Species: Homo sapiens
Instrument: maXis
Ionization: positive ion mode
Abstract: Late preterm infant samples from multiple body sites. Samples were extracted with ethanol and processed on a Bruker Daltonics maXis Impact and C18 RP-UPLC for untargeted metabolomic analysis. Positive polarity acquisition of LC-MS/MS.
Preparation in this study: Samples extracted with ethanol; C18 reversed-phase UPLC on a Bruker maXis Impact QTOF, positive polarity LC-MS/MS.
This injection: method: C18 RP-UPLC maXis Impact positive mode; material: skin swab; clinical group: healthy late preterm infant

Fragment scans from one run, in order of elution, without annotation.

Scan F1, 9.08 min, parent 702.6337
> 699.4843 100
> 699.9860 74
> 384.3308 44
> 700.4896 35
> 401.3576 29
> 665.6094 17
> 698.9783 16
> 365.1409 15
> 700.9943 13
> 385.3359 13

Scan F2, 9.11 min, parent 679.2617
> 365.1410 100
> 337.1083 52
> 366.1449 23
> 381.3887 18
> 645.6391 16
> 338.1122 11
> 677.4600 6
> 646.6367 5
> 364.3623 5
> 115.0766 3

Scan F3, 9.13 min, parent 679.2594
> 365.1407 100
> 337.1086 44
> 366.1442 22
> 338.1128 10
> 381.3892 10
> 645.6383 9
> 677.4583 3
> 367.1416 3
> 646.6349 3
> 175.1356 2

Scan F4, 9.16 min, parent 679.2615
> 365.1410 100
> 337.1084 50
> 366.1425 22
> 338.1136 11
> 381.3888 6
> 645.6370 5
> 367.1474 3
> 677.4545 2
> 646.6403 2

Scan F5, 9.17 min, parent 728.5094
> 728.5081 100
> 725.8432 34
> 725.5040 32
> 726.1744 21
> 726.5098 12
> 726.8459 5
> 724.9769 3
> 563.3865 2
> 505.3442 2
> 679.4738 2

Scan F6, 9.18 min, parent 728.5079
> 728.5078 100
> 725.8419 25
> 726.1738 20
> 725.5071 18
> 726.5062 9
> 726.8431 4
> 724.9832 2
> 563.3868 1
> 447.2981 1
> 505.3377 1

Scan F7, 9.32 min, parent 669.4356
> 669.4359 100
> 667.4075 22
> 365.1347 10
> 646.4280 7
> 646.9313 7
> 666.1005 6
> 337.1050 5

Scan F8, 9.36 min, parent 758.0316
> 758.0297 100
> 755.4669 4
> 447.3013 3
> 389.2494 2
> 117.0904 2
> 756.4843 2
> 563.3934 2
> 737.5071 1
> 445.2373 1
> 175.1369 1

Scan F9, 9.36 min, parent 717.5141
> 713.9810 100
> 714.4868 72
> 438.2954 39
> 496.3355 37
> 467.3138 36
> 409.2705 31
> 380.2506 31
> 117.0917 30
> 389.2575 29
> 505.3373 29

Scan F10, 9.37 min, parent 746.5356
> 505.3405 100
> 563.3853 78
> 447.2994 74
> 389.2553 73
> 621.4275 63
> 117.0922 63
> 744.8500 53
> 679.4677 48
> 175.1337 42
> 233.1772 36

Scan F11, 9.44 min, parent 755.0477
> 117.0913 100
> 563.3845 79
> 389.2577 75
> 505.3358 72
> 621.4280 63
> 186.1257 55
> 313.2023 54
> 679.4785 50
> 737.4995 48
> 447.2975 48

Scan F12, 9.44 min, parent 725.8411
> 725.8387 100
> 175.1337 7
> 117.0918 5
> 115.0739 5
> 108.0895 4
> 337.0960 3
> 496.8311 3
> 381.2603 3
> 679.4707 3
> 568.4893 2

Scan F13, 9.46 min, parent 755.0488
> 389.2586 100
> 447.2971 84
> 737.5106 65
> 505.3376 49
> 186.1279 40
> 117.0899 35
> 563.3801 35
> 215.1454 32
> 621.4247 32
> 738.5275 30

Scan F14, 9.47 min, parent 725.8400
> 725.8390 100
> 117.0910 6
> 108.0873 5
> 621.4245 5
> 447.2979 4
> 175.1360 4
> 337.1074 4
> 525.3578 3
> 467.3063 3
> 233.1801 3

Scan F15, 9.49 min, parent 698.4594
> 698.4573 100
> 384.3298 8
> 117.0916 8
> 675.4573 8
> 87.0463 5
> 675.9539 5
> 337.1156 4
> 676.4473 4

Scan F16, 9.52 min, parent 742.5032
> 742.5057 100
> 117.0919 13
> 505.3412 12
> 563.3832 12
> 447.2965 12
> 115.0763 10
> 389.2576 9
> 445.2839 9
> 175.1337 8
> 737.5082 7

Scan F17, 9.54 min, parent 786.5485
> 786.5491 100
> 505.3427 2
> 679.4536 2
> 337.1085 2
> 389.2611 2
> 737.5175 1
> 447.2991 1
> 175.1341 1
> 137.1332 1
> 726.1797 1

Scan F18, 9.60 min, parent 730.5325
> 727.4827 100
> 727.9838 91
> 728.4831 48
> 117.0920 27
> 108.0866 24
> 175.1324 18
> 728.9916 15
> 115.0750 14
> 679.4655 13
> 157.1243 12

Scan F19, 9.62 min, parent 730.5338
> 727.9813 100
> 727.4808 97
> 728.4857 44
> 117.0926 25
> 108.0875 23
> 728.9842 18
> 175.1354 17
> 166.1297 14
> 233.1771 12
> 157.1208 9

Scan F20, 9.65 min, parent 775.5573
> 447.2956 100
> 389.2539 95
> 563.3825 87
> 505.3391 87
> 117.0912 85
> 679.4689 81
> 175.1351 73
> 186.1257 56
> 621.4296 51
> 115.0761 51

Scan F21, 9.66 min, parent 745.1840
> 745.1858 100
> 742.4995 9
> 742.9943 7
> 87.0466 5
> 117.0914 5
> 409.2771 4
> 495.3310 3
> 232.1158 3
> 447.2966 3
> 525.3546 3

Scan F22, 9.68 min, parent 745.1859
> 745.1832 100
> 447.2978 5
> 496.3345 4
> 380.2437 3
> 438.2917 3
> 679.4694 3
> 175.1370 3
> 743.5773 2
> 670.4642 2
> 115.0756 2

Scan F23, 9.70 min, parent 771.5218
> 771.5212 100
> 447.3012 23
> 505.3387 21
> 621.4255 19
> 117.0913 18
> 445.2827 16
> 563.3834 14
> 679.4699 12
> 331.2111 11
> 389.2540 11

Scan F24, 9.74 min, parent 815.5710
> 815.5670 100
> 337.1092 3
> 389.2518 3
> 447.3077 2
> 215.1448 2
> 117.0909 2
> 175.1322 2
> 313.2044 2
> 505.3325 1
> 563.3859 1

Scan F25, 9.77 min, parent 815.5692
> 815.5690 100
> 389.2572 2
> 337.1091 2
> 679.4711 2
> 447.2975 2
> 680.4802 1
> 215.1488 1
> 175.1352 1
> 186.1277 1
> 505.3352 1

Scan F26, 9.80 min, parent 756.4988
> 756.4998 100
> 733.9988 6
> 438.2925 5
> 337.1099 4

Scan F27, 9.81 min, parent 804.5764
> 447.2963 100
> 505.3408 84
> 389.2539 77
> 563.3813 75
> 621.4279 66
> 117.0921 64
> 737.5102 63
> 175.1345 52
> 745.1830 51
> 679.4663 45

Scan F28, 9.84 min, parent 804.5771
> 447.2978 100
> 505.3392 87
> 563.3825 82
> 679.4684 81
> 621.4211 73
> 117.0916 69
> 745.1820 57
> 389.2528 55
> 745.5189 53
> 737.5042 47

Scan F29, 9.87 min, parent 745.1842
> 745.1832 100
> 409.2684 3
> 467.3112 3
> 117.0916 2
> 525.3465 2
> 496.8347 2
> 737.5054 2
> 496.3235 2
> 583.4009 2
> 409.7711 2

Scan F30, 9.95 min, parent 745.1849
> 745.1833 100
> 262.2548 9
> 232.1153 4
> 544.5125 4
> 467.3138 3
> 562.5208 3
> 438.7931 3
> 117.0918 3
> 737.5092 2
> 679.4729 2

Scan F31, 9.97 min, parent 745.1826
> 745.1825 100
> 262.2543 6
> 117.0902 3
> 496.3351 3
> 175.1347 2
> 389.2559 2
> 186.1234 2
> 409.7748 2
> 525.3535 2
> 467.3118 2

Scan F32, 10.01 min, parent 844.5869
> 844.5892 100
> 737.5136 2
> 795.5480 2
> 447.2967 2
> 215.1482 2
> 337.1070 2
> 621.4260 2
> 389.2534 2
> 679.4670 1
> 505.3431 1

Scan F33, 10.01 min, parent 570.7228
> 570.7217 100
> 203.0929 6
> 249.0645 6
> 174.0743 5
> 155.0771 4
> 233.1132 3
> 505.3358 3
> 156.1058 3
> 204.0917 3
> 232.1134 3

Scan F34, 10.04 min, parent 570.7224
> 570.7228 100
> 175.0723 5
> 232.1127 4
> 249.0665 4
> 365.1511 4
> 174.0710 4
> 203.0945 4
> 233.1124 3
> 568.4902 3
> 155.0750 3

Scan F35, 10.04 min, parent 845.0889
> 845.0905 100
> 843.5786 12
> 175.1355 2
> 447.2935 2
> 505.3451 2
> 233.1761 1
> 795.5438 1
> 563.3846 1
> 365.1389 1
> 621.4222 1

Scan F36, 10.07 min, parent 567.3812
> 310.3140 100
> 174.0730 91
> 282.2826 58
> 232.1121 51
> 203.0947 46
> 261.1375 39
> 249.0662 37
> 505.3372 36
> 307.1121 32
> 447.2933 28

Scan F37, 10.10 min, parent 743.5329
> 380.2517 100
> 467.3150 79
> 99.0801 69
> 117.0906 63
> 554.8862 62
> 496.3340 60
> 261.1375 57
> 554.3745 55
> 438.7983 53
> 447.2926 51

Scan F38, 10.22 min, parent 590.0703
> 590.0699 100
> 174.0728 5
> 203.0905 3
> 249.0657 2
> 232.1148 2
> 155.0760 2
> 262.1357 1
> 365.1448 1
> 389.2576 1
> 505.3384 1

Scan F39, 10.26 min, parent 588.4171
> 232.1155 100
> 174.0720 99
> 155.0792 98
> 558.0218 67
> 203.0928 38
> 209.0331 35
> 290.1576 35
> 505.3398 35
> 251.0578 34
> 183.0794 32

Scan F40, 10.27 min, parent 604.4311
> 365.1453 100
> 133.0880 93

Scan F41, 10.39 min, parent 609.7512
> 609.7505 100
> 447.3006 3
> 389.2517 2
> 249.0660 2
> 505.3400 2
> 175.1350 2
> 232.1154 2
> 175.0689 2
> 467.3146 2
> 203.0867 2

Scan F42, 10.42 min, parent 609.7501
> 609.7504 100
> 505.3422 3
> 447.2940 2
> 563.3835 2
> 389.2501 2
> 204.0924 2
> 438.2935 2
> 203.0906 1
> 233.1121 1
> 409.2707 1

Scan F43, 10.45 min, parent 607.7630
> 174.0727 100
> 203.0931 83
> 232.1100 80
> 249.0650 54
> 467.3130 47
> 505.3412 41
> 563.3722 40
> 447.2910 39
> 204.0899 36
> 155.0767 34

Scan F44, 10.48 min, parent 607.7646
> 174.0722 100
> 447.2965 59
> 203.0960 49
> 117.0930 45
> 249.0642 45
> 389.2550 44
> 232.1125 43
> 154.0568 40
> 108.0870 37
> 115.0769 34

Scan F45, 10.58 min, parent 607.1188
> 117.0921 100
> 115.0761 98
> 175.1333 85
> 233.1783 50
> 174.0752 49
> 157.1219 32
> 605.4171 31
> 261.1065 31

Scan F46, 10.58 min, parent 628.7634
> 628.7631 100
> 409.2668 3
> 174.0698 3
> 447.2984 3
> 261.1360 2
> 286.8886 2
> 232.1175 2
> 625.3863 2
> 157.1242 2
> 621.4158 2

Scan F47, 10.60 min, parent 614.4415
> 108.0857 100
> 117.0915 70
> 137.1058 53
> 115.0770 51
> 505.3410 51
> 447.2932 47
> 87.0456 46
> 233.1742 42
> 389.2517 40
> 175.1353 38

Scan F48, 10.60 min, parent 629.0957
> 629.0968 100
> 621.4184 3
> 117.0924 2
> 447.2985 2
> 505.3355 2
> 438.2895 2
> 563.3797 2
> 438.7961 2
> 186.1288 1
> 155.0776 1

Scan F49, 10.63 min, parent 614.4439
> 108.0859 100
> 137.1077 49
> 447.2964 47
> 505.3356 44
> 117.0907 38
> 157.1235 37
> 175.1344 37
> 563.3852 35
> 389.2547 34
> 166.1284 32

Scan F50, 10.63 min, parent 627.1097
> 624.0372 100
> 625.0391 15
> 232.1146 12
> 438.2920 10
> 203.0941 9
> 467.3100 9
> 117.0912 9
> 505.3417 8
> 233.1115 8
> 623.0353 8

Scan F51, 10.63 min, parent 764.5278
> 764.5299 100
> 679.4742 5
> 554.3760 5
> 203.0931 4
> 438.7909 4
> 117.0907 4
> 496.3331 4
> 467.3122 4
> 174.0732 4
> 409.7735 3

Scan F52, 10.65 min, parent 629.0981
> 629.0972 100
> 621.4254 3
> 389.2510 2
> 447.2955 2
> 505.3368 2
> 174.0751 2
> 409.2713 2
> 563.3822 1
> 232.1133 1
> 564.3818 1

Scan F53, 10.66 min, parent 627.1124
> 624.0370 100
> 389.2551 18
> 232.1148 15
> 542.0107 15
> 625.0408 15
> 563.3771 14
> 623.0374 14
> 174.0720 14
> 505.3376 13
> 447.2955 13

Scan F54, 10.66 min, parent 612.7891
> 108.0862 100
> 117.0909 85
> 389.2535 83
> 175.1340 78
> 447.2970 73
> 157.1234 62
> 505.3384 60
> 563.3799 56
> 137.1096 54
> 99.0813 53

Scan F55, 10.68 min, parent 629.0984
> 629.0975 100
> 621.4247 2
> 563.3817 2
> 505.3336 2
> 447.2935 2
> 409.2697 2
> 389.2533 1
> 467.3102 1
> 203.0930 1
> 175.1337 1

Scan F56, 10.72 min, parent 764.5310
> 764.5283 100
> 496.3273 7
> 554.3810 5
> 117.0897 4
> 438.7898 4
> 186.1268 4
> 563.3800 4
> 467.3135 3
> 621.4277 3
> 108.0864 3

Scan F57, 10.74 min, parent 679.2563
> 365.1372 100
> 337.1063 56
> 366.1403 29
> 338.1076 11
> 677.4142 7
> 290.8756 4
> 288.8854 4

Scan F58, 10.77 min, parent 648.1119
> 648.1070 100
> 337.1074 92
> 338.1094 13
> 117.0872 6
> 563.3725 5
> 447.3052 4

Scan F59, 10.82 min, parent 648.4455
> 648.4434 100
> 337.1058 37
> 338.1090 5
> 389.2526 3
> 447.2981 3
> 438.2838 3
> 467.3142 3
> 496.3333 3
> 563.3862 2
> 380.2507 2

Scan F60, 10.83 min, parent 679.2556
> 365.1381 100
> 337.1062 53
> 366.1413 18
> 677.4194 8
> 288.8780 6
> 367.1450 4
> 290.8734 4
> 338.0954 3

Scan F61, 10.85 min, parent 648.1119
> 648.1098 100
> 337.1060 16
> 621.4266 3
> 467.3082 2
> 496.3308 2
> 447.2964 2
> 505.3400 2
> 563.3732 2
> 232.1164 2
> 371.2436 2

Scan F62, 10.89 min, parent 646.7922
> 337.1055 100
> 447.2942 52
> 621.4236 45
> 380.2490 42
> 438.2906 38
> 117.0922 37
> 496.3342 30
> 389.2498 29
> 467.3112 29
> 409.2687 28

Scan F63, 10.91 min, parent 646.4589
> 337.1080 100
> 389.2542 90
> 447.2906 65
> 621.4202 55
> 438.2914 50
> 117.0911 49
> 380.2496 48
> 563.3792 46
> 203.0934 41
> 186.1244 38

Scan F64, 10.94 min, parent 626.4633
> 623.0360 100
> 624.0373 25
> 541.0134 11
> 117.0923 7
> 623.3776 5
> 175.1324 5
> 559.0296 5
> 115.0766 3
> 622.0281 3
> 478.9994 3

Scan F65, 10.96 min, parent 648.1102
> 648.1101 100
> 337.1074 7
> 447.2937 3
> 409.2666 3
> 438.2930 2
> 117.0920 2
> 467.3123 2
> 389.2505 2
> 505.3395 2
> 563.3766 2

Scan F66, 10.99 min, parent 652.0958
> 648.7794 100
> 648.4446 90
> 649.1116 60
> 337.1058 41
> 649.4506 18
> 649.7773 9
> 338.1103 8
> 648.1072 6
> 174.0746 3

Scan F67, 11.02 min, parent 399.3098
> 399.3092 100
> 396.4187 16
> 397.4251 8
> 133.9765 5

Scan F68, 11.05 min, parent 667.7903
> 667.7907 100
> 438.2957 6
> 496.3376 4
> 409.2742 4
> 389.2586 3
> 174.0737 3
> 467.3166 3
> 447.2936 3
> 438.2686 3
> 466.3077 3

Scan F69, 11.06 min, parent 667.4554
> 667.4559 100
> 389.2562 5
> 447.2953 4
> 438.2903 4
> 505.3398 3
> 467.3079 3
> 203.0879 3
> 438.7907 3
> 117.0939 2
> 563.3834 2

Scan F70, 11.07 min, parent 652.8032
> 337.1059 100
> 338.1075 19
> 649.4476 18
> 108.0860 14
> 649.1101 14
> 117.0905 10
> 505.3357 6
> 649.7839 5
> 175.1314 5
> 563.3771 5

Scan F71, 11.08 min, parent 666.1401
> 663.4723 100
> 447.2998 89
> 438.2922 80
> 505.3333 76
> 351.2293 67
> 389.2526 62
> 203.0920 55
> 186.1266 54
> 232.1157 52
> 380.2436 49

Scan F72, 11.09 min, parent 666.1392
> 438.2885 100
> 563.3783 87
> 663.4691 59
> 621.4206 57
> 409.2734 56
> 380.2495 51
> 232.1158 49
> 447.2927 47
> 505.3323 46
> 525.3571 45

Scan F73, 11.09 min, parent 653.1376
> 337.1066 100
> 338.1086 13
> 108.0851 12
> 117.0909 10
> 563.3754 7
> 99.0798 7
> 166.1297 7
> 339.1104 6
> 447.2919 6
> 505.3337 6

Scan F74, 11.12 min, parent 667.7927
> 667.7914 100
> 621.4250 3
> 447.2930 3
> 438.2885 3
> 389.2521 3
> 409.2683 2
> 505.3380 2
> 563.3806 2
> 496.3340 2
> 467.3108 2

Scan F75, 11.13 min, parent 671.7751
> 668.1256 100
> 668.4589 84
> 668.7943 38
> 667.7867 15
> 669.1274 13
> 669.4470 5
> 505.3399 3
> 286.8862 3
> 307.1048 3
> 268.8784 3

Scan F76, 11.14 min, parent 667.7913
> 667.7921 100
> 447.2949 3
> 389.2533 3
> 380.2474 3
> 505.3380 2
> 496.3312 2
> 467.3125 2
> 621.4213 2
> 563.3780 2
> 438.2908 2

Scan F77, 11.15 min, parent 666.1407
> 447.2934 100
> 621.4241 80
> 467.3151 75
> 505.3350 74
> 496.8386 64
> 409.7706 64
> 409.2674 63
> 563.3785 58
> 438.7952 55
> 438.2904 52

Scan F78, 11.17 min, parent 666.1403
> 409.2672 100
> 621.4219 100
> 467.3111 92
> 438.2880 83
> 447.2977 79
> 563.3784 77
> 505.3345 72
> 380.2468 65
> 389.2540 63
> 175.1323 47

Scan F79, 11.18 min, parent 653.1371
> 337.1068 100
> 117.0912 25
> 108.0878 24
> 338.1105 18
> 175.1327 18
> 563.3824 14
> 447.2878 12
> 115.0760 11
> 157.1226 11
> 505.3379 11

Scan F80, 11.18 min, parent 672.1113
> 668.4612 100
> 668.7947 78
> 668.1237 23
> 669.1323 19
> 667.7890 8
> 621.4207 7
> 669.4578 7
> 286.8839 7
> 249.0589 7
> 117.0922 5

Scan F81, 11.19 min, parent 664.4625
> 438.2873 100
> 447.2949 92
> 380.2516 87
> 467.3131 84
> 505.3376 78
> 563.3760 69
> 467.8125 66
> 438.7909 66
> 351.2266 62
> 389.2552 62

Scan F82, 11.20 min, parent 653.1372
> 337.1057 100
> 108.0865 37
> 338.1103 24
> 175.1325 23
> 117.0914 18
> 505.3382 17
> 447.2978 16
> 233.1779 13
> 563.3807 12
> 157.1229 12

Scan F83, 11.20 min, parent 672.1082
> 668.4615 100
> 668.7970 70
> 669.1285 25
> 668.1288 20
> 669.4675 10
> 669.9301 7
> 286.8881 7
> 621.4249 7
> 563.3843 6
> 667.7887 6

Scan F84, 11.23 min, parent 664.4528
> 438.2902 100
> 447.2926 72
> 409.2679 60
> 389.2525 56
> 505.3339 52
> 467.3115 48
> 563.3838 45
> 380.2508 44
> 467.8117 42
> 621.4208 40

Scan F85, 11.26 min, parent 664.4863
> 447.2940 100
> 409.2706 93
> 438.2903 79
> 496.3284 78
> 389.2509 78
> 621.4182 76
> 467.3139 75
> 380.2483 70
> 563.3795 69
> 505.3369 61

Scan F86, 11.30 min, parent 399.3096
> 399.3101 100
> 352.6818 16
> 353.6754 13
> 248.0724 9
> 115.9640 8
> 133.9734 7
> 397.2930 7
> 147.1130 5
> 353.1771 5

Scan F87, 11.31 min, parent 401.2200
> 399.3088 100
> 352.6792 25
> 353.1810 10
> 353.6786 9
> 116.9729 8
> 354.6786 8
> 264.0998 8
> 117.9593 6
> 133.9740 6
> 118.9671 5

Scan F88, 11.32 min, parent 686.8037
> 686.8041 100
> 232.1167 4
> 186.1188 4
> 496.3366 4
> 563.3771 4
> 679.4692 4
> 380.2416 3
> 351.2277 3
> 467.3095 3
> 389.2515 3

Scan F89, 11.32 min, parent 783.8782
> 783.8740 100
> 409.2621 9
> 583.4039 9
> 467.3164 9
> 313.2004 6
> 583.8934 6
> 186.1235 5
> 496.3299 5

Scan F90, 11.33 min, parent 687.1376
> 687.1403 100
> 409.2652 5
> 467.3106 5
> 389.2545 4
> 621.4194 4
> 505.3357 4
> 438.2898 4
> 175.1359 3
> 337.1066 3
> 447.2911 3

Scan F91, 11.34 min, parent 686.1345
> 686.1314 100
> 679.4595 31
> 447.2925 29
> 409.2679 18
> 496.3344 17
> 337.1078 17
> 467.3116 17
> 438.2932 16
> 621.4193 16
> 525.3563 15

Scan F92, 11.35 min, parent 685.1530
> 409.2676 100
> 467.3087 81
> 337.1070 80
> 496.3300 71
> 380.2520 50
> 554.3790 50
> 438.2854 49
> 622.4272 49
> 389.2507 49
> 186.1228 43

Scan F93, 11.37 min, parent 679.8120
> 365.1364 100
> 337.1063 42
> 366.1421 28
> 496.3294 12
> 389.2513 11
> 380.2444 11
> 438.2937 11
> 677.4114 11
> 467.3058 11
> 338.1130 10

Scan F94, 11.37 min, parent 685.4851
> 447.2951 100
> 438.2922 83
> 467.3152 77
> 371.2400 75
> 505.3383 66
> 389.2526 63
> 380.7489 58
> 621.4254 55
> 679.4614 55
> 525.3511 54

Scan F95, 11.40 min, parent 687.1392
> 687.1389 100
> 438.2870 4
> 409.2715 4
> 467.3145 3
> 679.4613 3
> 496.3313 3
> 621.4215 3
> 389.2515 3
> 380.2447 2
> 447.2946 2

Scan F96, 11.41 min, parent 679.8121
> 365.1374 100
> 337.1056 60
> 366.1386 26
> 438.2932 24
> 467.3141 23
> 409.2695 21
> 380.2479 18
> 505.3385 17
> 447.2935 17
> 496.3289 16

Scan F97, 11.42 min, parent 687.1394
> 687.1390 100
> 447.2936 4
> 621.4215 4
> 496.3336 3
> 438.2897 3
> 409.2684 3
> 679.4661 3
> 117.0909 2
> 380.2464 2
> 389.2541 2

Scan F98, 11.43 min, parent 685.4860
> 447.2971 100
> 467.3123 93
> 438.2865 91
> 505.3380 88
> 389.2517 85
> 563.3812 80
> 409.2712 73
> 380.2455 66
> 496.3318 62
> 467.8102 60

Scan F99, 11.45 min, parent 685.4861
> 438.2885 100
> 447.2982 83
> 389.2515 76
> 679.4646 74
> 467.3109 68
> 409.2712 68
> 380.2427 57
> 438.7893 54
> 505.3372 51
> 496.3322 47

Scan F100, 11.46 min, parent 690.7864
> 687.1379 100
> 687.4729 94
> 687.8087 63
> 688.1403 25
> 686.8094 10
> 688.4796 7
